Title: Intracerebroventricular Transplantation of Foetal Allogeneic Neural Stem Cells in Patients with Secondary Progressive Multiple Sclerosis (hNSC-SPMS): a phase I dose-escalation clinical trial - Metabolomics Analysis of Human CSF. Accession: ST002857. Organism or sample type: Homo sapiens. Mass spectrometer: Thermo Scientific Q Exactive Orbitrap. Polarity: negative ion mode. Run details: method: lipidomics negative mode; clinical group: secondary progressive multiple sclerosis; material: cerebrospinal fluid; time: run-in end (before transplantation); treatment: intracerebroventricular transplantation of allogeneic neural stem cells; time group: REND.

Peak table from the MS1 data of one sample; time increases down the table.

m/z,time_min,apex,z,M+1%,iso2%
192.8559,3.53,7.2e3,-,-,-
238.1449,3.54,1.1e4,-,-,-
223.3761,3.55,1.7e4,-,-,-
222.6837,3.55,1.1e4,-,-,-
373.0637,3.55,9.1e3,-,-,-
208.0975,3.55,8.8e3,-,-,-
548.4251,3.56,1.4e4,-,-,-
205.9974,3.56,1.1e4,-,-,-
185.0301,3.56,1.0e4,-,-,-
159.1018,3.57,9.7e3,-,-,-
179.0559,3.57,9.2e3,-,-,-
200.1734,3.57,8.3e3,-,-,-
253.1558,3.57,1.3e4,-,-,-
284.1702,3.57,8.4e3,-,-,-
226.1083,3.58,1.0e4,-,-,-
723.5210,3.58,9.4e3,-,-,-
468.2895,3.58,9.0e3,-,-,-
147.0554,3.58,9.0e3,-,-,-
197.1178,3.58,6.4e3,-,-,-
146.0813,3.59,1.1e4,-,-,-
222.6805,3.59,1.0e4,-,-,-
162.0664,3.59,9.0e3,-,-,-
139.0502,3.59,7.8e3,-,-,-
199.0973,3.59,7.4e3,-,-,-
140.0819,3.60,8.4e3,-,-,-
431.0332,3.60,7.9e3,-,-,-
204.1236,3.60,1.0e4,-,-,-
187.1333,3.60,7.7e3,-,-,-
212.9476,3.61,9.5e3,-,-,-
225.1857,3.61,7.1e3,-,-,-
511.3594,3.62,1.1e4,-,-,-
205.1593,3.62,9.8e3,-,-,-
618.4856,3.63,2.9e4,-,-,-
309.1744,3.63,9.1e3,-,-,-
473.2187,3.63,8.2e3,-,-,-
350.9484,3.63,7.7e3,-,-,-
201.1128,3.63,7.3e3,-,-,-
302.1976,3.64,1.1e4,-,-,-
189.1028,3.64,9.8e3,-,-,-
779.5176,3.64,9.1e3,-,-,-
285.2710,3.64,9.0e3,-,-,-
510.3648,3.64,8.6e3,-,-,-
218.8764,3.64,7.9e3,-,-,-
184.1337,3.65,9.8e3,-,-,-
142.0499,3.65,8.2e3,-,-,-
373.0635,3.66,9.3e3,-,-,-
232.9978,3.66,7.3e3,-,-,-
655.5530,3.67,2.2e4,1,53,-
237.9503,3.67,9.9e3,-,-,-
143.9904,3.67,7.4e3,-,-,-
617.4830,3.67,4.9e4,-,-,-
703.5434,3.67,1.4e4,-,-,-
286.2029,3.67,8.9e3,-,-,-
279.2334,3.67,6.6e3,-,-,-
605.4469,3.68,1.7e4,-,-,-
202.1081,3.68,1.5e4,-,-,-
173.0813,3.68,1.1e4,-,-,-
182.1179,3.68,1.0e4,-,-,-
189.1126,3.68,9.0e3,-,-,-
327.1928,3.68,8.7e3,-,-,-
243.1352,3.68,8.7e3,-,-,-
204.1237,3.68,8.1e3,-,-,-
286.0013,3.68,7.9e3,-,-,-
782.5474,3.69,2.1e4,-,-,-
779.5724,3.69,1.2e4,-,-,-
187.1333,3.69,7.5e3,-,-,-
441.2535,3.69,9.8e3,-,-,-
205.0978,3.69,9.1e3,-,-,-
387.0978,3.69,8.7e3,-,-,-
674.5684,3.70,1.1e4,-,-,-
673.5640,3.71,1.4e4,-,-,-
272.1508,3.71,9.7e3,-,-,-
171.0656,3.71,8.4e3,-,-,-
706.5726,3.71,1.3e4,-,-,-
375.0429,3.71,1.0e4,-,-,-
701.5414,3.72,5.6e4,1,59,-
683.5841,3.72,2.4e4,1,53,-
242.1398,3.72,1.0e4,-,-,-
391.3161,3.72,1.0e4,-,-,-
160.0970,3.72,8.6e3,-,-,-
255.1717,3.72,7.2e3,-,-,-
783.5489,3.73,1.2e4,-,-,-
723.5644,3.73,1.0e4,-,-,-
300.0444,3.73,8.6e3,-,-,-
229.1638,3.73,8.5e3,-,-,-
339.3272,3.73,8.3e3,-,-,-
793.5879,3.73,8.2e3,-,-,-
227.9731,3.73,7.9e3,-,-,-
192.8559,3.73,7.9e3,-,-,-
290.9694,3.73,7.4e3,-,-,-
237.9503,3.74,8.5e3,-,-,-
282.2522,3.74,8.4e3,-,-,-
478.2171,3.74,8.4e3,-,-,-
273.9790,3.74,1.1e4,-,-,-
378.9847,3.74,9.0e3,-,-,-
705.5722,3.75,3.9e4,-,-,-
704.5987,3.75,3.3e4,-,-,-
764.5357,3.75,1.1e4,-,-,-
846.6404,3.76,1.1e4,-,-,-
357.0144,3.76,9.1e3,-,-,-
240.1607,3.76,8.5e3,-,-,-
156.9801,3.76,8.0e3,-,-,-
755.5276,3.76,7.4e3,-,-,-
649.0104,3.76,7.3e3,-,-,-
357.1416,3.76,7.2e3,-,-,-
677.5507,3.77,8.7e4,1,50,46
222.9885,3.77,1.0e4,-,-,-
340.2037,3.77,9.2e3,-,-,-
687.5795,3.77,6.6e4,1,67,30
229.1443,3.77,1.1e4,-,-,-
747.5458,3.77,7.9e3,-,-,-
475.3831,3.77,7.6e3,-,-,-
704.5692,3.78,7.3e4,-,-,-
680.5509,3.78,1.8e4,-,-,-
148.0506,3.78,8.4e3,-,-,-
235.1451,3.78,7.8e3,-,-,-
761.5615,3.79,8.0e4,1,54,26
432.1245,3.80,9.8e3,-,-,-
183.1021,3.80,9.2e3,-,-,-
239.1588,3.80,8.1e3,-,-,-
285.2710,3.81,9.4e3,-,-,-
605.4465,3.81,8.6e3,-,-,-
199.0972,3.81,7.7e3,-,-,-
198.1243,3.81,7.7e3,-,-,-
729.6263,3.82,9.0e3,-,-,-
448.0644,3.82,8.0e3,-,-,-
188.0923,3.82,7.9e3,-,-,-
845.6377,3.83,1.3e4,-,-,-
302.1976,3.83,8.2e3,-,-,-
223.3758,3.83,1.0e4,-,-,-
205.1593,3.83,8.2e3,-,-,-
219.1137,3.83,8.1e3,-,-,-
473.2184,3.83,7.9e3,-,-,-
128.0341,3.83,6.6e3,-,-,-
1098.9589,3.84,8.2e3,-,-,-
175.0870,3.84,8.0e3,-,-,-
145.0860,3.85,1.1e4,-,-,-
615.2968,3.85,8.9e3,-,-,-
346.0121,3.85,8.5e3,-,-,-
327.1926,3.85,8.4e3,-,-,-
175.1332,3.85,7.9e3,-,-,-
367.3586,3.85,7.1e3,-,-,-
184.1336,3.85,7.0e3,-,-,-
567.0066,3.86,1.1e4,-,-,-
196.1086,3.86,6.9e3,-,-,-
160.0607,3.86,6.7e3,-,-,-
135.0471,3.86,6.7e3,-,-,-
786.6739,3.87,8.3e4,-,-,-
175.0968,3.87,8.1e3,-,-,-
357.0144,3.87,7.0e3,-,-,-
773.6347,3.88,2.2e4,-,-,-
849.6693,3.88,1.3e4,-,-,-
906.6615,3.88,1.0e4,-,-,-
821.6484,3.88,1.5e4,-,-,-
142.0499,3.88,1.1e4,-,-,-
649.0101,3.88,9.9e3,-,-,-
205.0978,3.88,8.6e3,-,-,-
320.9976,3.89,9.8e3,-,-,-
373.0637,3.89,8.4e3,-,-,-
259.0676,3.90,9.7e3,-,-,-
177.0662,3.90,7.6e3,-,-,-
139.0502,3.90,7.2e3,-,-,-
362.2863,3.90,6.1e3,-,-,-
848.6679,3.91,1.7e4,-,-,-
905.6590,3.91,1.5e4,-,-,-
822.6506,3.91,9.3e3,-,-,-
300.0443,3.91,7.0e3,-,-,-
200.1733,3.91,6.5e3,-,-,-
787.6740,3.91,3.7e4,1,30,-
365.2190,3.91,9.0e3,-,-,-
214.1083,3.91,8.8e3,-,-,-
227.9731,3.91,8.5e3,-,-,-
238.1448,3.91,8.0e3,-,-,-
270.2160,3.92,8.6e3,-,-,-
285.2712,3.92,8.1e3,-,-,-
208.0976,3.92,7.8e3,-,-,-
215.1287,3.92,7.4e3,-,-,-
371.1571,3.93,9.4e3,-,-,-
301.0243,3.93,7.9e3,-,-,-
497.1680,3.93,7.1e3,-,-,-
194.1181,3.94,6.9e3,-,-,-
197.9298,3.94,6.4e3,-,-,-
774.6374,3.95,1.5e4,-,-,-
142.0863,3.95,8.2e3,-,-,-
245.1509,3.95,1.0e4,-,-,-
327.1927,3.95,8.5e3,-,-,-
282.2524,3.95,8.1e3,-,-,-
228.1110,3.96,8.2e3,-,-,-
519.1038,3.96,9.1e3,-,-,-
279.1639,3.96,8.4e3,-,-,-
189.1126,3.96,7.7e3,-,-,-
220.1091,3.96,7.6e3,-,-,-
196.1086,3.96,7.3e3,-,-,-
194.0930,3.97,9.1e3,-,-,-
171.0657,3.97,7.2e3,-,-,-
859.7081,3.98,2.1e4,1,68,-
185.0301,3.98,9.2e3,-,-,-
340.2035,3.98,9.2e3,-,-,-
234.1249,3.98,9.0e3,-,-,-
184.1337,3.98,7.7e3,-,-,-
